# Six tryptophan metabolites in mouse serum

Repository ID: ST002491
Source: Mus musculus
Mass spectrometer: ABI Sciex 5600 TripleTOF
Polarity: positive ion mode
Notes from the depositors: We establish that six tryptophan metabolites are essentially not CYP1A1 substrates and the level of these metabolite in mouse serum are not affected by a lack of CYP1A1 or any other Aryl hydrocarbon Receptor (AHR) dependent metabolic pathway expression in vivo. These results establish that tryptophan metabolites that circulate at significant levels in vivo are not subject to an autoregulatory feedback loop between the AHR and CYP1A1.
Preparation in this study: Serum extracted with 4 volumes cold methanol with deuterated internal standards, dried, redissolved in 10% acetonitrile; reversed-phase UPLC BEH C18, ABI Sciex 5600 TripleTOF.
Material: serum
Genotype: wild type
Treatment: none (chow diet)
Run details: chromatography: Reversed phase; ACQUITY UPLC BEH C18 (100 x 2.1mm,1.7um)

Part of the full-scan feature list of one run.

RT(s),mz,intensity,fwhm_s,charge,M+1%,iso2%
658,989.3561,5.0e2,10,-,-,-
658,990.8063,4.7e2,16,-,-,-
658,973.4661,3.8e2,23,-,-,-
658,991.3478,3.4e2,13,-,-,-
658,195.1373,2.2e2,18,-,-,-
661,267.1583,1.8e2,16,-,-,-
663,395.1699,2.5e2,26,-,-,-
663,501.2900,1.8e2,10,-,-,-
663,311.1798,1.8e2,21,-,-,-
666,229.1435,1.8e3,10,-,-,-
666,355.2626,1.4e3,13,-,-,-
666,560.2625,9.8e2,13,1,29,-
666,319.1572,7.6e2,23,-,-,-
666,420.2597,7.1e2,16,-,-,-
666,569.2117,6.8e2,13,-,-,-
666,453.1736,6.2e2,8,-,-,-
666,419.1656,4.2e2,16,-,-,-
666,607.3640,3.9e2,13,-,-,-
666,970.9331,2.8e2,18,-,-,-
666,554.2482,2.5e2,10,-,-,-
666,162.0766,2.2e2,13,-,-,-
666,117.9340,1.7e2,21,-,-,-
666,60.0439,1.4e2,26,-,-,-
666,124.0855,9.6e1,13,-,-,-
668,428.1140,8.6e2,13,-,-,-
668,392.2289,7.3e2,10,-,-,-
668,158.9612,7.1e2,21,-,-,-
668,112.9555,4.8e2,101,-,-,-
668,118.0857,2.6e2,31,-,-,-
668,621.3037,2.6e2,10,-,-,-
668,275.1254,1.9e2,26,-,-,-
668,226.1820,1.8e2,13,-,-,-
668,140.0685,1.3e2,13,-,-,-
668,69.9932,1.1e2,23,-,-,-
671,251.1276,1.8e3,8,-,-,-
671,277.1417,1.4e3,10,-,-,-
671,328.2498,8.2e2,10,-,-,-
671,68.0114,7.4e2,163,-,-,-
671,237.1485,6.3e2,16,-,-,-
671,741.4592,2.9e2,23,-,-,-
